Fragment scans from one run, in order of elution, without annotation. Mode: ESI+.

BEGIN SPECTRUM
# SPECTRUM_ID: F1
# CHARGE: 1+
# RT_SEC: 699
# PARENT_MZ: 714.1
#mz,norm. int. (%)
714.1,100
511.8,17
173.5,13
443.6,7
512.8,5
173.5,3
410.3,2
642.3,2
255.0,2
283.8,2
188.9,2
104.7,2
483.4,2
92.2,2
END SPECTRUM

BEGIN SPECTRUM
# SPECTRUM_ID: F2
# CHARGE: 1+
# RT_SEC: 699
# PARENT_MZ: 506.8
#mz,norm. int. (%)
235.4,100
217.4,81
218.4,26
95.2,26
236.4,26
309.5,25
327.6,19
81.2,18
109.2,15
135.3,15
173.5,14
161.3,13
151.3,12
121.2,12
END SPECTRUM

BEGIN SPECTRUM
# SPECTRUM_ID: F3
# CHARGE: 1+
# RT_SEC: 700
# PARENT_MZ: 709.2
#mz,norm. int. (%)
309.6,100
259.4,75
493.8,56
173.5,42
494.8,24
310.6,21
203.3,16
227.4,14
125.2,13
547.8,13
235.4,12
81.2,11
479.8,10
245.4,10
END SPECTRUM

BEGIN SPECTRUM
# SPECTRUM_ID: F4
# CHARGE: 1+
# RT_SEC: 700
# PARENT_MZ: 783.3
#mz,norm. int. (%)
783.3,100
621.1,90
622.1,53
290.5,18
313.6,15
382.6,11
308.5,10
364.6,5
291.5,3
383.6,3
314.6,3
309.5,2
603.1,2
173.5,2
END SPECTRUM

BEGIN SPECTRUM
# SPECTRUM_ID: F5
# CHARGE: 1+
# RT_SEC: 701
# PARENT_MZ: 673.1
#mz,norm. int. (%)
314.6,100
313.6,77
332.6,43
331.6,36
240.5,18
239.5,18
315.6,12
95.2,10
109.2,8
145.2,8
163.2,7
85.1,7
333.6,7
81.2,7
END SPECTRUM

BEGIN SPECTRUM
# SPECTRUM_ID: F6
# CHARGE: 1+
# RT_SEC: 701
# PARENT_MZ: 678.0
#mz,norm. int. (%)
678.0,100
515.8,12
173.5,9
483.9,7
516.8,6
502.0,4
173.5,2
327.6,2
285.6,2
480.8,2
482.9,2
503.0,1
481.8,1
284.6,1
END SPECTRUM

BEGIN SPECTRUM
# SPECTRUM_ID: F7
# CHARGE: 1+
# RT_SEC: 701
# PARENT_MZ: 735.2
#mz,norm. int. (%)
573.0,100
574.0,49
196.3,46
313.6,41
214.4,36
735.2,27
334.5,19
555.0,16
316.5,12
187.3,9
314.6,8
243.4,8
556.0,8
678.0,7
END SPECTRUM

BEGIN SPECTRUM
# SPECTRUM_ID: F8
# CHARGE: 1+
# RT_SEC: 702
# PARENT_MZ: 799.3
#mz,norm. int. (%)
619.1,100
620.1,66
799.3,42
781.3,37
782.3,33
313.6,24
288.5,18
173.5,14
306.5,12
380.6,11
314.6,6
637.1,5
638.1,5
537.9,4
END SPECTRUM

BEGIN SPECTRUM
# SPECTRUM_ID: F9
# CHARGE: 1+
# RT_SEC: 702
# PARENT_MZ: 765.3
#mz,norm. int. (%)
765.3,100
173.5,43
603.1,40
604.1,22
311.6,13
538.9,12
537.9,12
509.8,11
539.9,9
290.5,8
274.5,7
312.6,5
225.3,4
204.9,3
END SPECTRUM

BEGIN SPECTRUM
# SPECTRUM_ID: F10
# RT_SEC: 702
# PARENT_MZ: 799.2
#mz,norm. int. (%)
619.1,100
799.3,54
620.1,46
781.3,42
782.3,26
313.6,23
288.5,17
380.6,12
306.5,10
173.5,8
637.1,8
537.9,6
314.6,6
362.6,4
END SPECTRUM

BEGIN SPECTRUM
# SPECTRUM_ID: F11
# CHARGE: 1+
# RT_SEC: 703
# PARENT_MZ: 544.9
#mz,norm. int. (%)
262.4,100
544.9,76
263.4,15
220.3,11
218.3,8
173.5,7
217.3,6
176.3,6
545.0,6
234.4,4
183.3,4
276.4,3
125.2,3
121.2,3
END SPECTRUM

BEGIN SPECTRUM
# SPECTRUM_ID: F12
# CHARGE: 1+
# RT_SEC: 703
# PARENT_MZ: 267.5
#mz,norm. int. (%)
249.4,100
267.5,94
109.2,44
81.2,33
93.2,29
137.2,28
226.4,24
173.5,20
69.1,19
55.1,18
95.2,18
67.1,17
121.2,16
139.2,15
END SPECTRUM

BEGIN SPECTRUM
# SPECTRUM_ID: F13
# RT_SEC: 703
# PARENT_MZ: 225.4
#mz,norm. int. (%)
141.1,100
118.1,60
185.2,55
140.1,52
225.4,37
173.5,32
162.1,27
117.1,25
225.4,14
155.1,10
100.2,10
114.1,9
183.2,8
182.2,7
END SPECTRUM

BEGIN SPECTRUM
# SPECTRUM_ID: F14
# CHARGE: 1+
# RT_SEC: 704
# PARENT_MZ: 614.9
#mz,norm. int. (%)
353.6,100
579.9,75
279.5,45
580.9,26
354.6,25
153.3,15
280.5,7
261.5,7
233.5,6
135.3,6
95.2,6
173.5,6
81.2,4
109.2,4
END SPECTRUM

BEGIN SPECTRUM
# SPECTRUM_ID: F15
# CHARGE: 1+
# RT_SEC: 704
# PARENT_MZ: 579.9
#mz,norm. int. (%)
579.9,100
279.5,82
153.3,37
353.6,29
280.5,21
135.3,17
173.5,17
261.5,16
109.2,14
233.5,13
95.2,13
81.2,13
121.2,13
301.4,11
END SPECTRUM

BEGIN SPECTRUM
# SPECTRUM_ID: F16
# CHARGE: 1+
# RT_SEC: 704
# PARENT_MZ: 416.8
#mz,norm. int. (%)
416.8,100
136.2,90
137.3,6
416.8,5
283.5,5
297.6,3
139.3,3
95.2,2
81.2,2
173.5,2
109.2,1
416.8,1
121.2,1
173.5,1
END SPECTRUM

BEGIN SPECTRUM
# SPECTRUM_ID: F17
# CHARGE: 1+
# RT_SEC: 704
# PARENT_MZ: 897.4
#mz,norm. int. (%)
311.6,100
538.9,71
537.9,65
301.5,50
312.6,40
245.4,34
302.5,17
173.5,16
227.4,9
121.2,7
246.4,6
163.3,6
139.2,4
135.3,3
END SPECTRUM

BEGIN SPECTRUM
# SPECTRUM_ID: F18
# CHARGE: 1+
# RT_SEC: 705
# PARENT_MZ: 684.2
#mz,norm. int. (%)
684.2,100
137.2,94
415.7,36
173.5,11
416.7,11
405.7,9
684.1,6
387.6,6
173.6,4
684.3,3
138.2,3
429.5,3
359.4,3
458.8,3
END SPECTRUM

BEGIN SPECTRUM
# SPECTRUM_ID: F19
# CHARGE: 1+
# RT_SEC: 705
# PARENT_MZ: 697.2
#mz,norm. int. (%)
534.9,100
697.2,64
536.0,46
204.3,39
313.6,25
296.5,23
173.5,7
314.6,6
222.4,6
278.5,6
205.3,5
516.9,3
245.4,3
297.5,3
END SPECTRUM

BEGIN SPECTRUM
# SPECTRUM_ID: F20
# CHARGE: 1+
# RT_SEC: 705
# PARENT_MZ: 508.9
#mz,norm. int. (%)
311.6,100
237.5,89
329.6,66
219.4,47
312.6,26
135.3,21
330.6,21
121.2,18
238.5,18
81.2,14
255.5,14
95.2,14
220.4,11
83.2,11
END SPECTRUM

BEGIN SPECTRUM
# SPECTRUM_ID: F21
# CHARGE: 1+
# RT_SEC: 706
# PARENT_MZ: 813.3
#mz,norm. int. (%)
453.8,100
311.6,68
454.8,58
217.4,44
312.6,23
173.5,20
237.5,9
218.4,9
125.2,7
598.0,6
379.7,5
599.0,4
135.3,4
471.8,4
END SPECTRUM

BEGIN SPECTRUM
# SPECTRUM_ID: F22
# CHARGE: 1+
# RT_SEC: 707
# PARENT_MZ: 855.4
#mz,norm. int. (%)
311.6,100
495.9,96
496.9,90
173.5,77
259.4,76
312.6,50
173.5,46
855.4,19
139.2,15
481.8,14
313.6,13
205.5,12
149.2,11
621.0,10
END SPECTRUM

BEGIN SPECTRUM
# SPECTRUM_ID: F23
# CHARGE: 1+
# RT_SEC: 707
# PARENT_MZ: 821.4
#mz,norm. int. (%)
313.6,100
804.4,85
173.5,81
606.1,62
769.3,57
803.4,46
314.6,43
607.1,40
768.3,33
173.5,24
267.4,19
505.9,16
588.1,15
467.8,15
END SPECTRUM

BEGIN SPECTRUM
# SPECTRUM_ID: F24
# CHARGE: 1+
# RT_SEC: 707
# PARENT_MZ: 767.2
#mz,norm. int. (%)
767.2,100
605.0,92
173.5,69
606.0,47
292.4,28
366.6,26
509.8,18
767.3,15
767.2,13
274.4,12
763.7,11
173.5,11
587.0,11
512.7,11
END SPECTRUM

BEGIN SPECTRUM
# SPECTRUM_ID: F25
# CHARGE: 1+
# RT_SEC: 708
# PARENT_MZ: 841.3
#mz,norm. int. (%)
481.8,100
245.4,92
311.6,92
227.4,77
482.8,75
312.6,36
189.3,27
246.4,19
228.4,14
125.2,12
97.2,7
171.3,6
237.5,3
173.5,3
END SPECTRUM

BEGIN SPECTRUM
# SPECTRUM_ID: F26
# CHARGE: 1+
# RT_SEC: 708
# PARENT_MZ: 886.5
#mz,norm. int. (%)
886.5,100
173.5,84
313.6,54
170.3,42
173.5,17
711.0,11
527.9,11
467.8,10
289.4,9
625.8,9
869.5,9
527.9,8
314.6,8
430.7,8
END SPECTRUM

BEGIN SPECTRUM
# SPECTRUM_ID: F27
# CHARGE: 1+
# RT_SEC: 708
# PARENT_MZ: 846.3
#mz,norm. int. (%)
846.3,100
658.0,21
659.0,15
684.1,8
495.8,7
591.8,7
592.8,5
685.1,4
846.4,4
313.6,4
347.4,4
429.6,4
405.5,3
94.1,3
END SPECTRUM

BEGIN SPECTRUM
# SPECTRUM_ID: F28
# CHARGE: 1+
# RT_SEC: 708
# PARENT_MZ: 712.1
#mz,norm. int. (%)
712.1,100
509.8,18
712.2,14
173.5,11
443.6,11
137.2,10
510.8,5
415.7,4
312.6,4
259.4,3
496.9,3
485.9,2
444.6,2
203.3,2
END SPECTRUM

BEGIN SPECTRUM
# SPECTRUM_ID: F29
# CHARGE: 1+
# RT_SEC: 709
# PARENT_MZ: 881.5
#mz,norm. int. (%)
173.5,100
94.2,91
881.5,33
313.6,18
701.8,11
234.8,9
257.0,8
221.5,8
249.1,8
155.2,8
189.4,7
161.0,7
95.2,7
207.8,6
END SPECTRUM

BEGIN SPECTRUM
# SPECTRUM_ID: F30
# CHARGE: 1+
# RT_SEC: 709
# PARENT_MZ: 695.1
#mz,norm. int. (%)
497.8,100
245.4,67
227.4,53
498.8,46
327.6,41
189.3,15
695.2,13
125.2,11
328.6,11
217.4,10
235.4,10
95.2,10
246.4,10
228.4,10
END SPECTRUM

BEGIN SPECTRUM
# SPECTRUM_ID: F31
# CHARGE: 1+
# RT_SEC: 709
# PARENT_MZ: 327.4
#mz,norm. int. (%)
327.4,100
327.7,44
173.5,33
233.3,19
153.2,11
251.3,8
95.2,7
95.1,6
228.3,6
327.6,5
152.2,5
81.2,5
327.5,4
107.2,3
END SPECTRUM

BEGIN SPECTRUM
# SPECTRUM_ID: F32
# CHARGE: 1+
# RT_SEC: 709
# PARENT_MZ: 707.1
#mz,norm. int. (%)
509.9,100
510.9,44
325.6,39
259.4,26
251.4,17
141.2,15
227.4,14
173.5,14
477.8,10
95.2,9
326.6,8
203.3,8
173.6,8
243.4,6
END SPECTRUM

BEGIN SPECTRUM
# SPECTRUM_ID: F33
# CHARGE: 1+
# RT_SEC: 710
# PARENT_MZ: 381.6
#mz,norm. int. (%)
381.6,100
381.6,15
173.5,14
359.4,14
95.2,11
81.2,6
97.2,6
83.2,6
69.1,6
67.1,6
115.2,5
263.5,5
327.6,5
111.2,5
END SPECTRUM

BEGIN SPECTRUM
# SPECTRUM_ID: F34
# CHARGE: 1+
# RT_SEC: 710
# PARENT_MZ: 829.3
#mz,norm. int. (%)
313.6,100
314.6,36
475.8,15
470.8,10
173.5,8
146.9,6
476.8,5
257.5,5
399.4,5
604.0,5
469.8,4
146.9,4
677.2,4
476.5,4
END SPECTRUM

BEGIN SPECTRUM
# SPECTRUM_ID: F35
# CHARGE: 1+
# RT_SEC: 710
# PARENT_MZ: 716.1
#mz,norm. int. (%)
716.1,100
455.8,55
313.6,37
173.5,23
217.4,21
513.8,17
101.2,11
239.5,8
173.5,6
125.2,6
514.8,5
443.6,5
539.8,5
95.2,3
END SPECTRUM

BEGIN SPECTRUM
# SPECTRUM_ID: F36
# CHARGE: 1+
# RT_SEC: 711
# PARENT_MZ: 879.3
#mz,norm. int. (%)
155.2,100
173.5,92
879.5,86
241.3,32
327.5,18
156.2,17
879.4,14
557.7,10
387.6,10
715.4,9
431.6,9
660.4,9
165.0,9
402.9,9
END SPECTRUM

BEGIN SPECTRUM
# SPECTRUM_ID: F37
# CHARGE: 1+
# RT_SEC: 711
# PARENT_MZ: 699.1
#mz,norm. int. (%)
313.6,100
331.6,58
339.6,54
357.7,47
173.5,46
511.8,41
265.5,40
239.5,24
247.5,21
314.6,20
332.6,18
699.1,18
340.6,18
358.7,17
END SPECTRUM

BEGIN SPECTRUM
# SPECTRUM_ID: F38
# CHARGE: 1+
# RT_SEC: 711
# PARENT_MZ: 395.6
#mz,norm. int. (%)
89.1,100
252.3,25
145.3,24
90.2,21
379.7,14
133.2,12
146.3,12
251.3,11
239.4,11
83.2,8
101.2,7
173.5,6
146.9,6
295.5,6
END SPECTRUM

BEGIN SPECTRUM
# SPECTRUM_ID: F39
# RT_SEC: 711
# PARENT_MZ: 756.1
#mz,norm. int. (%)
495.9,100
239.4,58
173.5,56
257.4,55
313.6,46
756.2,39
710.0,33
704.1,28
137.2,26
494.9,25
547.8,25
465.6,19
711.0,15
314.6,12
END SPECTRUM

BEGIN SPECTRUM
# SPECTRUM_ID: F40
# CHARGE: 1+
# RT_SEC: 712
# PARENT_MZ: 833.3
#mz,norm. int. (%)
519.9,100
661.0,94
313.6,72
173.5,61
325.6,56
568.0,51
802.4,44
288.6,42
146.8,42
146.8,41
314.6,41
351.9,40
326.7,39
362.8,38
END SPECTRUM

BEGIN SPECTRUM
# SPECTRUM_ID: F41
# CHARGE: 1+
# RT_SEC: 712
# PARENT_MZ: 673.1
#mz,norm. int. (%)
313.6,100
331.6,64
239.5,22
314.6,22
332.6,13
85.1,6
95.2,6
163.2,6
91.1,6
145.2,6
127.2,5
109.2,4
97.1,4
240.5,4
END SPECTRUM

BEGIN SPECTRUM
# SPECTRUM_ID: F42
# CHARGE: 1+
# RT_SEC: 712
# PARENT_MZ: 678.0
#mz,norm. int. (%)
516.8,100
173.5,22
517.8,21
515.8,20
173.5,16
311.6,7
480.8,4
481.8,4
169.8,4
347.4,3
170.3,3
348.4,2
109.2,2
231.0,2
END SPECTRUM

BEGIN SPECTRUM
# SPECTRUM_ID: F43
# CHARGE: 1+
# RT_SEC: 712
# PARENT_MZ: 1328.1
#mz,norm. int. (%)
313.6,100
331.6,94
314.6,62
332.6,61
239.5,26
333.6,19
240.5,13
315.6,13
173.5,8
145.2,8
346.0,8
767.4,8
540.2,7
552.1,7
END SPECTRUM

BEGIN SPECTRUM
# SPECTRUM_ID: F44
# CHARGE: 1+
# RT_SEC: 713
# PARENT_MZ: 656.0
#mz,norm. int. (%)
313.6,100
331.6,36
239.5,23
314.6,18
483.8,15
95.2,12
173.5,7
85.1,7
656.0,7
83.2,7
332.6,6
123.2,5
484.9,5
81.2,5
END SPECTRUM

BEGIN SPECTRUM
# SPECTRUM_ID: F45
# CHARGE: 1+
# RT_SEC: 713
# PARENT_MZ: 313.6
#mz,norm. int. (%)
313.6,100
71.2,25
95.2,21
85.2,13
81.2,11
173.5,11
69.1,10
83.2,10
109.2,8
67.1,7
313.7,7
97.2,6
257.5,5
107.2,5
END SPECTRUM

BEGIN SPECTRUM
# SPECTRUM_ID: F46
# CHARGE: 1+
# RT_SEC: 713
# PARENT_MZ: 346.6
#mz,norm. int. (%)
251.4,100
346.7,38
173.5,34
219.4,18
109.2,15
297.5,14
252.5,11
95.2,11
81.2,11
265.4,10
305.6,9
279.5,8
346.6,8
201.4,7
END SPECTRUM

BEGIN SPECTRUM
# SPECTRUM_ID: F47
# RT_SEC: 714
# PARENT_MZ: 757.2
#mz,norm. int. (%)
495.9,100
257.4,69
239.4,68
173.5,50
496.9,49
313.6,41
137.2,33
704.1,27
549.8,25
137.2,24
712.0,24
447.7,21
757.2,18
465.6,18
END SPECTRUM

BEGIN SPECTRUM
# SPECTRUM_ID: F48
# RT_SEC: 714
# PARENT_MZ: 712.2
#mz,norm. int. (%)
712.1,100
509.8,22
712.3,21
137.2,18
443.6,18
510.8,16
444.6,9
415.7,5
291.5,3
125.2,3
416.7,2
259.4,2
712.0,2
347.6,2
END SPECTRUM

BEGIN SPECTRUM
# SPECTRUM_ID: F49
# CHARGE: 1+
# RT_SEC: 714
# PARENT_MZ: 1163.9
#mz,norm. int. (%)
313.6,100
331.6,78
314.6,50
332.6,44
173.5,38
173.5,26
239.5,18
145.2,11
987.7,7
879.1,7
629.4,6
309.8,6
460.8,6
391.6,6
END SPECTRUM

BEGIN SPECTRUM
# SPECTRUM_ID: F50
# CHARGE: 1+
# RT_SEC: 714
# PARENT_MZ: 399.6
#mz,norm. int. (%)
399.6,100
296.6,56
335.6,38
399.7,28
399.6,21
343.5,17
227.4,14
209.3,13
155.3,10
173.5,10
237.4,9
95.2,9
223.4,9
146.9,8
END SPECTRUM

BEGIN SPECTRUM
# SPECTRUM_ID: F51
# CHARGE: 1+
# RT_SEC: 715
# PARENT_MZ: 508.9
#mz,norm. int. (%)
237.5,100
311.6,87
329.6,77
219.4,45
330.6,23
312.6,22
121.2,20
238.5,19
135.3,18
255.5,15
81.2,11
123.2,10
97.2,10
220.4,10
END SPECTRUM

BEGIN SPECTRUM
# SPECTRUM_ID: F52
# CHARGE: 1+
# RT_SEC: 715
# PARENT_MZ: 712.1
#mz,norm. int. (%)
712.1,100
712.2,16
509.8,16
137.2,15
443.6,10
510.8,5
415.7,5
173.5,4
444.6,2
291.5,2
173.5,1
416.7,1
243.3,1
549.9,1
END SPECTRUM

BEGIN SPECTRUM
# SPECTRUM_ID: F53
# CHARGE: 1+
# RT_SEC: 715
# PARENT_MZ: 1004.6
#mz,norm. int. (%)
513.8,100
514.8,69
173.5,15
173.5,4
313.6,3
513.8,3
410.0,2
314.2,2
189.5,1
825.4,1
234.2,1
370.0,1
307.5,1
142.9,1
END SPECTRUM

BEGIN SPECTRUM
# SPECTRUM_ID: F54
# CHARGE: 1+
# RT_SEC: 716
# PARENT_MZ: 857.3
#mz,norm. int. (%)
313.6,100
497.8,58
498.8,44
314.6,41
241.3,27
259.4,25
139.2,24
167.2,20
479.8,6
260.4,5
857.4,4
498.9,4
242.4,4
146.8,4
END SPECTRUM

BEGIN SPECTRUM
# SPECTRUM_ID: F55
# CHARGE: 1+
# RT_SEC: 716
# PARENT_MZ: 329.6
#mz,norm. int. (%)
237.5,100
219.4,97
121.2,73
311.6,72
81.2,70
135.3,68
95.2,52
83.2,51
69.1,38
67.1,34
97.2,34
149.3,31
109.2,30
123.2,28
END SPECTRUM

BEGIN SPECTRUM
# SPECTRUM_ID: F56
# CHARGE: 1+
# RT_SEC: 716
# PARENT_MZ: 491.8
#mz,norm. int. (%)
237.5,100
311.6,76
219.4,52
121.2,30
329.6,26
491.8,25
81.2,23
135.3,23
238.5,21
95.2,18
83.2,17
149.3,16
312.6,15
255.5,14
END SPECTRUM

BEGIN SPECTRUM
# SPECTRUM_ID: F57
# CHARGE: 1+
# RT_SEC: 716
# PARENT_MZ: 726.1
#mz,norm. int. (%)
499.9,100
500.9,54
726.1,52
173.5,23
313.6,13
261.4,13
686.1,11
726.2,8
152.2,8
430.7,7
469.7,7
187.3,6
180.1,6
121.2,5
END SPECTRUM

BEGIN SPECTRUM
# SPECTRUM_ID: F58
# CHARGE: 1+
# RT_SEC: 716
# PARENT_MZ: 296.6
#mz,norm. int. (%)
279.5,100
236.4,74
57.1,46
81.2,45
95.2,45
153.3,38
265.4,36
83.2,35
69.1,35
296.6,35
71.2,34
141.3,34
121.2,33
67.1,33
END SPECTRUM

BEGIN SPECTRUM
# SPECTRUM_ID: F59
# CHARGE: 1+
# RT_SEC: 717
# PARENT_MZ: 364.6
#mz,norm. int. (%)
229.4,100
259.4,11
151.2,10
89.1,9
97.2,9
230.4,9
125.2,9
277.5,7
173.5,5
107.2,5
146.9,3
69.1,3
109.2,3
111.2,3
END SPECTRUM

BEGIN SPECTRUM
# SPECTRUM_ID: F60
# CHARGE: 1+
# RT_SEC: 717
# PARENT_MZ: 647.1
#mz,norm. int. (%)
466.8,100
311.6,65
156.3,33
467.8,29
173.5,26
174.3,25
230.4,20
139.2,16
312.6,13
175.3,5
95.2,5
138.2,4
83.2,4
128.2,4
END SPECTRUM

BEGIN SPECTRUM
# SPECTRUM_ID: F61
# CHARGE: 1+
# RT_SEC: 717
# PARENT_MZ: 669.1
#mz,norm. int. (%)
669.1,100
495.8,22
173.5,11
196.3,6
414.6,5
496.8,4
497.8,3
173.6,3
184.3,2
669.1,2
125.2,2
90.9,2
139.2,2
178.5,2
END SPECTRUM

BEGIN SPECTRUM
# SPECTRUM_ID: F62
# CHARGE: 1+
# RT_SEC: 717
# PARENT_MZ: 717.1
#mz,norm. int. (%)
455.8,100
313.6,76
217.4,43
456.8,41
314.6,19
125.2,13
239.5,13
717.1,10
97.2,10
539.8,8
682.1,7
95.2,6
443.6,6
143.2,5
END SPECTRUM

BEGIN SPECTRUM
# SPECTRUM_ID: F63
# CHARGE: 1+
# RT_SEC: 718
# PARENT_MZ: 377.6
#mz,norm. int. (%)
377.6,100
377.8,65
263.5,58
83.2,49
81.2,46
245.5,44
97.2,41
69.1,38
173.5,38
95.2,38
377.6,36
299.6,35
109.2,32
141.3,29
END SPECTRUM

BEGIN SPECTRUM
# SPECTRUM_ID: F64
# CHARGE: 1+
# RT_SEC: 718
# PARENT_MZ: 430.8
#mz,norm. int. (%)
311.6,100
430.8,42
312.6,15
153.2,4
95.2,2
430.8,1
146.8,1
END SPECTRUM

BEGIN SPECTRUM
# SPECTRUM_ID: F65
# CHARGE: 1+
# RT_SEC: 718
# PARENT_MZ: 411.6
#mz,norm. int. (%)
411.6,100
173.5,15
255.4,12
265.4,9
173.5,7
347.5,6
179.3,6
411.8,5
89.1,5
109.2,5
329.5,4
81.2,3
370.5,3
101.5,3
END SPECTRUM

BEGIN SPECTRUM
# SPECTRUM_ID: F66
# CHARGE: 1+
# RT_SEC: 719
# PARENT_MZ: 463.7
#mz,norm. int. (%)
89.1,100
145.3,61
463.7,12
319.4,9
130.2,9
415.7,7
173.5,6
175.2,5
463.8,4
73.1,4
397.6,4
90.2,3
447.7,3
146.3,3
END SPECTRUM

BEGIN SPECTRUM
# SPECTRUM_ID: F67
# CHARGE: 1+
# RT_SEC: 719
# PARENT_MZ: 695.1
#mz,norm. int. (%)
497.8,100
498.8,39
245.4,38
327.6,20
225.4,17
227.4,15
253.5,13
189.3,10
299.4,9
311.6,7
97.2,6
328.6,6
171.3,5
254.5,5
END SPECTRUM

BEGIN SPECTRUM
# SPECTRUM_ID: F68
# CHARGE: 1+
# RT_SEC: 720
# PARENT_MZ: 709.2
#mz,norm. int. (%)
327.6,100
511.9,98
259.4,69
512.9,40
328.6,28
271.5,21
227.4,19
203.3,16
189.3,15
260.4,14
125.2,12
245.4,12
173.5,12
97.2,11
END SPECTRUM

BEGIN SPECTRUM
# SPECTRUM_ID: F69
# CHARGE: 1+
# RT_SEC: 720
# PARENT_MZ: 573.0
#mz,norm. int. (%)
89.1,100
133.2,67
556.0,55
573.0,40
85.2,24
173.5,23
177.3,23
557.0,21
229.4,14
572.9,14
173.5,13
273.5,13
117.2,12
415.7,9
END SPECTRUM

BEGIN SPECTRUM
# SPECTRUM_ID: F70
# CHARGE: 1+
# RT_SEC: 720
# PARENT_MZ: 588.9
#mz,norm. int. (%)
327.6,100
553.8,29
253.5,28
225.4,28
328.6,20
554.8,12
129.2,12
226.4,5
217.4,4
254.5,4
235.4,4
146.9,3
95.2,3
146.8,3
END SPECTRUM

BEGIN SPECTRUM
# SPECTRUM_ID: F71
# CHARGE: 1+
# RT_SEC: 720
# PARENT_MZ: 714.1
#mz,norm. int. (%)
714.1,100
511.8,18
443.6,9
714.3,7
173.5,7
512.8,6
444.6,3
137.2,3
138.2,2
313.6,1
243.3,1
95.2,1
97.1,1
173.1,1
END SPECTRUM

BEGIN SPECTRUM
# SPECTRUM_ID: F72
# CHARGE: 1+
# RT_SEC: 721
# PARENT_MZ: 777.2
#mz,norm. int. (%)
551.0,100
552.0,60
220.4,58
173.5,39
313.6,28
312.5,25
777.2,19
184.3,17
238.4,14
520.7,12
221.4,11
173.6,11
173.6,7
313.5,7
END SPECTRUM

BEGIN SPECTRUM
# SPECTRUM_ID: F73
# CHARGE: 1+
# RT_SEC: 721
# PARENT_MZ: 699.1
#mz,norm. int. (%)
339.6,100
357.7,94
265.5,92
247.5,43
358.7,32
340.6,28
266.5,22
699.2,17
135.3,17
121.2,15
95.2,15
85.1,15
137.2,15
283.5,13
END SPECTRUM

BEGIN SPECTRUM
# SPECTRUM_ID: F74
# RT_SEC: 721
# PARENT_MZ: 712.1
#mz,norm. int. (%)
712.1,100
712.2,64
137.2,57
415.7,25
509.8,17
443.6,13
173.5,9
416.7,6
433.7,6
510.8,4
138.2,3
415.7,3
486.9,3
95.2,3
END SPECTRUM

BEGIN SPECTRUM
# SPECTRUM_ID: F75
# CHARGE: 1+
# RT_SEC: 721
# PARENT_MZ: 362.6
#mz,norm. int. (%)
203.3,100
189.3,87
125.2,44
83.2,34
97.2,28
111.2,27
185.3,20
331.5,19
139.2,17
171.3,17
143.2,17
362.7,16
157.2,15
153.2,12
END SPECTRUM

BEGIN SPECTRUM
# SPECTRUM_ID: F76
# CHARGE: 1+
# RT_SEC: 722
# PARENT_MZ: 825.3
#mz,norm. int. (%)
482.9,100
483.9,68
170.3,57
313.6,46
244.4,19
314.6,14
171.3,7
153.2,5
173.5,5
500.9,4
125.2,4
135.2,4
142.3,4
107.2,4
END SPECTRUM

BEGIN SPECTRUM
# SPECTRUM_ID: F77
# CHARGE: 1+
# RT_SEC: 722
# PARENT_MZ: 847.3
#mz,norm. int. (%)
173.5,100
661.0,99
662.0,42
489.8,30
660.0,28
173.5,23
686.1,22
173.6,20
363.6,19
623.1,17
210.3,17
313.6,17
591.8,16
311.6,16
END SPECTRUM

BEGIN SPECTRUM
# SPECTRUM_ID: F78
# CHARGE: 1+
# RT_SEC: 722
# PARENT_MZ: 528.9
#mz,norm. int. (%)
89.1,100
511.9,69
133.2,66
173.5,41
528.9,38
512.9,31
85.2,25
177.3,24
371.6,21
71.2,16
229.4,15
493.8,15
273.5,10
327.5,9
END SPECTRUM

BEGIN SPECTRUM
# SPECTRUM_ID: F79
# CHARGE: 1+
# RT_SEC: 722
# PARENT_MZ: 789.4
#mz,norm. int. (%)
128.3,100
789.4,75
173.5,29
313.6,12
627.2,12
129.3,10
142.3,6
628.2,5
290.5,4
697.3,3
170.3,3
272.5,3
243.4,3
751.5,3
END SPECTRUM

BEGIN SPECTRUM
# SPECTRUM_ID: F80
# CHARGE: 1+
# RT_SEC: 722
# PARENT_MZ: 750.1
#mz,norm. int. (%)
750.1,100
714.1,92
715.1,53
511.8,32
443.6,19
512.8,8
523.9,6
311.6,4
553.9,4
173.5,3
444.6,3
552.9,2
125.2,2
279.5,2
END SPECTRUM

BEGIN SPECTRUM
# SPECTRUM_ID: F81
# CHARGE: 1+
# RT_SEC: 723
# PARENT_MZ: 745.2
#mz,norm. int. (%)
363.6,100
259.4,77
547.9,76
548.9,31
173.5,27
364.6,23
203.3,21
227.4,21
260.4,16
189.3,16
125.2,15
245.4,14
313.6,13
345.6,13
END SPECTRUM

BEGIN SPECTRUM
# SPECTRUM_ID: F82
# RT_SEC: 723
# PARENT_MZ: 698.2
#mz,norm. int. (%)
698.2,100
137.2,91
357.7,82
339.6,73
265.5,65
415.7,31
247.5,29
135.3,14
95.2,11
283.5,11
173.5,10
419.7,9
121.2,9
163.2,8
END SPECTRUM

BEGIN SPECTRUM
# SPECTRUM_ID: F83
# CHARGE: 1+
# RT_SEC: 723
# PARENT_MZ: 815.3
#mz,norm. int. (%)
313.6,100
455.8,76
217.3,52
456.8,44
314.6,32
199.3,20
143.2,17
173.5,15
218.3,5
161.2,5
200.3,3
239.5,2
125.2,2
555.0,2
END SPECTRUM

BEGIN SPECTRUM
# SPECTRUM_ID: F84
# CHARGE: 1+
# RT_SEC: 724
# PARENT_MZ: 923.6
#mz,norm. int. (%)
136.2,100
923.6,25
313.6,12
137.3,10
314.6,7
173.5,6
146.9,5
146.8,4
300.0,4
148.9,4
438.7,3
158.9,3
612.3,3
186.5,3
END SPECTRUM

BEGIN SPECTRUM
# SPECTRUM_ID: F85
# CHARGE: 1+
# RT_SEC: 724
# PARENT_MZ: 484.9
#mz,norm. int. (%)
89.1,100
133.2,73
467.8,64
468.8,28
484.9,26
85.2,24
177.3,24
71.2,22
313.6,19
484.9,19
327.5,19
173.5,15
130.2,11
229.4,10
END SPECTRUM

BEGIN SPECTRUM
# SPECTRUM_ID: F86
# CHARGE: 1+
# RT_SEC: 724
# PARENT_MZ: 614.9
#mz,norm. int. (%)
353.6,100
579.9,56
354.6,25
415.7,23
580.9,23
133.2,22
233.5,20
173.5,19
89.1,18
615.1,16
279.5,10
95.2,10
261.5,10
135.3,9
END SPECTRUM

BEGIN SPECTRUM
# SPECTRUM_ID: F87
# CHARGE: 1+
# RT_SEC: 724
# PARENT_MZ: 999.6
#mz,norm. int. (%)
313.6,100
623.1,53
314.6,47
605.1,37
173.5,32
508.9,30
622.1,27
267.4,25
604.1,22
507.9,21
506.9,18
785.3,17
505.9,17
291.5,16
END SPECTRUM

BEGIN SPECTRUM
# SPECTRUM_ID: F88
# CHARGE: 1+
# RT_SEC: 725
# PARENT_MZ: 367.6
#mz,norm. int. (%)
367.7,100
367.6,87
327.4,41
217.4,23
95.2,23
173.5,22
367.6,22
89.1,18
367.7,17
81.2,16
97.2,15
121.2,15
235.4,14
109.2,14
END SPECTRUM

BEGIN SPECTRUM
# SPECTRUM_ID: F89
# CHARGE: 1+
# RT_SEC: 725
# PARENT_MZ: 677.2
#mz,norm. int. (%)
482.9,100
501.0,64
483.9,41
505.9,27
502.0,21
266.5,21
284.6,19
195.2,18
173.5,16
216.4,11
173.5,8
659.1,7
464.9,5
227.4,5
END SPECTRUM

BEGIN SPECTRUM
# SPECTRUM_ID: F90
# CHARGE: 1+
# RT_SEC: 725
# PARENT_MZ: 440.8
#mz,norm. int. (%)
423.8,100
89.1,95
133.2,49
174.2,27
283.5,26
71.2,26
85.2,24
173.5,22
177.3,20
424.8,20
229.4,13
173.5,10
239.4,9
142.2,9
END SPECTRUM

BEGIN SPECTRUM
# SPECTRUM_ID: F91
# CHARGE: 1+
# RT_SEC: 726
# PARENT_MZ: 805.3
#mz,norm. int. (%)
579.0,100
580.0,81
248.4,34
313.6,24
173.5,23
340.5,21
173.5,19
805.3,19
266.4,12
548.8,7
249.4,6
322.5,6
341.6,6
575.9,5
END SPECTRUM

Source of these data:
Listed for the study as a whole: Synechococcus, environmental samples
Acquired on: Orbitrap ID-X
This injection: extract: PPL solid-phase extraction; method: Orbitrap ID-X, positive mode, MS2; material: algal extract
Study: DOM Interlab-LCMS 2021 - lab13
Keywords: DOM, Interlab study
